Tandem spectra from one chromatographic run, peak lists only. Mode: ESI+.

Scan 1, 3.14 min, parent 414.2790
+++ >20%:
414.2794	184.0746
++ 5-20%:
406.2567
+ <5%:
367.2886	313.2722	86.0953	306.1732	166.0678	130.0662	350.2322

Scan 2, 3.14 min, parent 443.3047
+++ >20%:
323.2268	309.2106	383.2476
+ <5%:
383.2974	341.2325	322.2081	341.2432	401.2454	184.0739

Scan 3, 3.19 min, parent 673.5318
+++ >20%:
329.2428	673.5381
++ 5-20%:
613.5052	367.2807	389.2646
+ <5%:
613.3878	184.0723	613.5444	631.5082	328.2192

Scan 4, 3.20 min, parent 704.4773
+++ >20%:
704.4819
++ 5-20%:
184.0751	644.4537
+ <5%:
644.4824	563.4313	644.4105	641.4589	630.4393	185.0773	434.2129

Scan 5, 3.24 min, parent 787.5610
+++ >20%:
443.2669	727.5420	309.2070
++ 5-20%:
184.0720	383.2443	635.4962	653.5140	695.5151
+ <5%:
769.5269	667.5221

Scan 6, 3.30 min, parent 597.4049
+++ >20%:
219.1741	597.4058
++ 5-20%:
562.4916	319.2291	580.4958	301.2182
+ <5%:
580.3651	524.3134	544.4808	595.5435

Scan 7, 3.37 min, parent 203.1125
+++ >20%:
83.0003	143.0544	102.0907	101.0095	203.1106	168.1063	141.0710	185.0884	102.9544
++ 5-20%:
101.9501

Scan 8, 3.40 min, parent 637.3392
+++ >20%:
637.3389
++ 5-20%:
581.2756	353.1862
+ <5%:
297.1243	165.0313	353.2157	525.1853	469.1513	184.0738	619.4627

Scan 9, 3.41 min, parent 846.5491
+++ >20%:
846.5472
++ 5-20%:
184.0728	828.5449
+ <5%:
478.3231	718.4402	660.4275	810.5247	794.5265	786.5292	650.4167

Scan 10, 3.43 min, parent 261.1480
+++ >20%:
98.9755	159.0332	141.0038	140.0043
++ 5-20%:
99.9793	141.0398	201.1020	96.9551	160.0366	160.0831

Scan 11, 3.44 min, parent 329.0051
+++ >20%:
98.9843	329.0058	253.0014	174.9928	176.9874	251.0037
++ 5-20%:
252.9800	183.0720
+ <5%:
80.9729	107.9685

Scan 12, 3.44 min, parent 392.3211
+++ >20%:
149.0229	150.0266
++ 5-20%:
167.0344	280.1628	168.0371
+ <5%:
279.1614	71.0876	121.0302	113.1335	262.1523

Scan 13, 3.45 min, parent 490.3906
+++ >20%:
490.3863	100.1135
++ 5-20%:
455.3410	83.0853
+ <5%:
149.0260	455.3714	391.2797	313.2646	313.2884

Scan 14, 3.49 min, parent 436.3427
+++ >20%:
436.3429	391.2828	149.0230
++ 5-20%:
167.0353	184.0739	419.3582	279.1584	309.2328
+ <5%:
390.0534	419.3130

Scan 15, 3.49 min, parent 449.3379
+++ >20%:
449.3346	59.0636
+ <5%:
279.2325	184.0700	419.2585	368.3343	297.2503	127.0876

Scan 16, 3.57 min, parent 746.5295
+++ >20%:
728.5220	746.5293	184.0730

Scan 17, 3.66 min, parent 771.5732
+++ >20%:
413.2651	753.5225
++ 5-20%:
184.0730
+ <5%:
381.2994	301.1427	185.0777	415.3410	679.5187

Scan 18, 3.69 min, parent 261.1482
+++ >20%:
98.9781	160.0335	141.0036	99.9794	159.0308	140.0042	226.1851
++ 5-20%:
158.9993	201.0953	139.9956

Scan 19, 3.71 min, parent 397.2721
+++ >20%:
397.2747
++ 5-20%:
379.2955	296.1664	323.2408	337.2264	323.2180
+ <5%:
276.9371	355.9453	337.2484	213.1199

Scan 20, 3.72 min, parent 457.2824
+++ >20%:
323.2265	457.2856
++ 5-20%:
397.2586	397.2918
+ <5%:
401.2203	337.2394	427.2928	289.1044

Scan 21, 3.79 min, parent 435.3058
+++ >20%:
435.3044	184.0734
++ 5-20%:
417.3751	352.1923
+ <5%:
314.9256	125.0003	313.2724	406.2618	100.1146	374.9453

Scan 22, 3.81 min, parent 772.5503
+++ >20%:
754.5360	772.5405	184.0730

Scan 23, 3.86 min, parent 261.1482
+++ >20%:
98.9768	141.0089	140.0019	99.9790	158.9989
++ 5-20%:
160.0200	201.0974	220.0995	201.0589	200.0589

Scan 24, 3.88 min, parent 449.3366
+++ >20%:
449.3371	59.0627
++ 5-20%:
184.0744	366.1794
+ <5%:
57.0816	60.0862	102.1278

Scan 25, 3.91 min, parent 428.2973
+++ >20%:
428.2970	184.0732
++ 5-20%:
125.0008	86.0979	304.2350
+ <5%:
393.3771	411.3336	341.3084	395.3114	388.2565

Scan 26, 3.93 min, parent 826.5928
+++ >20%:
808.5793	790.5697	184.0720
++ 5-20%:
643.4888	658.4421
+ <5%:
767.4579	767.4863	767.4177	436.3388	766.5350

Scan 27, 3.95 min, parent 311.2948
+++ >20%:
311.2912	239.2387	95.0888
++ 5-20%:
294.1935	209.1807	175.1090	157.9303	252.1290	294.1693	57.0722

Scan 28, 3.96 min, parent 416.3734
+++ >20%:
416.3731
++ 5-20%:
311.2951	132.1037
+ <5%:
399.3564	88.1139	399.3391	398.3751	184.0763	399.3157	255.1978

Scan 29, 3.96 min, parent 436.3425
+++ >20%:
436.3383	149.0230	391.2833	184.0723
++ 5-20%:
167.0327	185.0799	71.0884	279.1592	86.0950	184.0959

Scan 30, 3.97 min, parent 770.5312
+++ >20%:
770.5261	752.5205
++ 5-20%:
184.0718
+ <5%:
710.3613	629.4692	587.4559

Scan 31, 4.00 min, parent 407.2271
+++ >20%:
164.9680	136.9728	182.9836	295.1045
++ 5-20%:
318.1841	108.9793	347.0054	85.1017	184.0762
+ <5%:
398.2612

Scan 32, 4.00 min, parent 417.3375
+++ >20%:
331.3016	417.3381	400.3246	400.3448	318.2889
++ 5-20%:
312.3062	247.2417	382.3397	135.1172	372.2985

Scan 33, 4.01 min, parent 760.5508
+++ >20%:
742.5365	760.5535	184.0731
+ <5%:
185.0766	740.1556

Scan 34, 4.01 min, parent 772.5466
+++ >20%:
754.5377	772.5432	184.0729

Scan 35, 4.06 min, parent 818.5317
+++ >20%:
818.5359
++ 5-20%:
759.4526	635.4625	800.5715
+ <5%:
184.0723

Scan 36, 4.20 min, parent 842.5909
+++ >20%:
842.5861	824.5766	806.5673
++ 5-20%:
184.0730	674.4375
+ <5%:
783.4643	659.4769

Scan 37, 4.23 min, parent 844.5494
+++ >20%:
844.5441
++ 5-20%:
785.4716	826.5887	661.4771	808.5776
+ <5%:
184.0724

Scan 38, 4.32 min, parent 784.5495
+++ >20%:
784.5541	766.5347	184.0732
+ <5%:
756.5489	748.5455	185.0797	625.5388

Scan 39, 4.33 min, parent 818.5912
+++ >20%:
818.5848
++ 5-20%:
800.5776	184.0728	759.4542
+ <5%:
635.4642	718.4997	815.9579

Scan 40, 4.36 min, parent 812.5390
+++ >20%:
812.5396
++ 5-20%:
724.4516	753.4545	665.3760	629.4751
+ <5%:
794.5431	541.3858	611.4655	735.4551	795.5372

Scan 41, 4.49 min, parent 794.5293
+++ >20%:
794.5284
++ 5-20%:
735.4512	611.4605
+ <5%:
184.0740	776.5279

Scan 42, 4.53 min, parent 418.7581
+++ >20%:
341.1751	418.7588
++ 5-20%:
359.1956	409.7511	333.1666	359.1814	295.1957	341.2130
+ <5%:
184.0718	163.0138

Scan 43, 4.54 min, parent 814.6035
+++ >20%:
796.5471	184.0736	780.5519
++ 5-20%:
778.5383	726.4732
+ <5%:
634.4054	496.3416	811.9781	714.4681

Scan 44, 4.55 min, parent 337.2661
+++ >20%:
212.1337	320.3107	216.9486	305.2822	254.1416	278.1854	254.1594	253.1016	195.0860	172.9512

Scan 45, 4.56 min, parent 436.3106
+++ >20%:
436.3088	376.2887
++ 5-20%:
391.2821	149.0238	374.2823
+ <5%:
167.0325	279.1633	335.1756	374.2620	419.3249

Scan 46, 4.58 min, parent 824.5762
+++ >20%:
806.5668	824.5762	184.0728
+ <5%:
765.4957

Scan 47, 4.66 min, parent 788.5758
+++ >20%:
770.5656	788.5703	184.0737
+ <5%:
647.5016

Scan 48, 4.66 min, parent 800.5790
+++ >20%:
782.5654	800.5750
++ 5-20%:
184.0732
+ <5%:
185.0759

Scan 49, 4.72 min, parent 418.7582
+++ >20%:
341.1803	418.7626
++ 5-20%:
409.7489	295.1876	162.9500	149.0229	124.9975
+ <5%:
359.2025	359.2165	163.0163

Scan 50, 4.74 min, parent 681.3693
+++ >20%:
621.3102	509.1853	565.2452
++ 5-20%:
681.3741	453.1236	335.1778
+ <5%:
279.1143	271.2055	223.0520	622.3148

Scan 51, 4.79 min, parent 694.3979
+++ >20%:
694.3972	579.5342
++ 5-20%:
621.3119	74.0987	509.1910	565.2420
+ <5%:
184.0760	326.1638	453.1194	223.0513

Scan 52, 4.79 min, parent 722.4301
+++ >20%:
722.4219	621.3062
++ 5-20%:
102.1280
+ <5%:
509.1865	565.2549	359.2566	663.4700	335.1769	581.4969	565.2344

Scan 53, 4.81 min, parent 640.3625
+++ >20%:
623.3145
++ 5-20%:
511.1947	567.2578	510.1888
+ <5%:
566.2509	455.1267	336.1832	337.1857	271.2063	454.1237

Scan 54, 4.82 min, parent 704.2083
+++ >20%:
704.2143	644.2945	447.1225	357.0721	373.0970	355.0820	431.0960	429.0874
++ 5-20%:
281.0528	371.0947

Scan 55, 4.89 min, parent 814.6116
+++ >20%:
796.5481	780.5518	184.0729
++ 5-20%:
646.4060
+ <5%:
778.5350	811.9629	634.4028	124.9995

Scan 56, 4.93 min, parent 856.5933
+++ >20%:
780.5537	798.5638	184.0726	797.5030
++ 5-20%:
824.5835	673.5148	838.5935	838.5559	820.5724
+ <5%:
806.5667

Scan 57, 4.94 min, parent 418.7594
+++ >20%:
341.1794	418.7612
++ 5-20%:
359.1871	295.2021	191.0370	283.2621	359.2311
+ <5%:
162.9420	295.1859	86.0977

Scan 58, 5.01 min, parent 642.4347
+++ >20%:
625.4128	642.4258	589.4874	467.3703
++ 5-20%:
313.2782	105.0705	351.2493	601.4451	505.3481	582.4297

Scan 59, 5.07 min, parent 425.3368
+++ >20%:
369.2390	313.1797	257.1175
++ 5-20%:
149.0967	184.0754
+ <5%:
351.2321	57.0702	369.2746	121.0635	311.2053

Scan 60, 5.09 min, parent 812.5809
+++ >20%:
812.5840	794.5718	184.0731

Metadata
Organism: Homo sapiens
Study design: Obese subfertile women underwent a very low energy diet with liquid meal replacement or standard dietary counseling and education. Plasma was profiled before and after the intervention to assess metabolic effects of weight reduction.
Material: plasma
Study: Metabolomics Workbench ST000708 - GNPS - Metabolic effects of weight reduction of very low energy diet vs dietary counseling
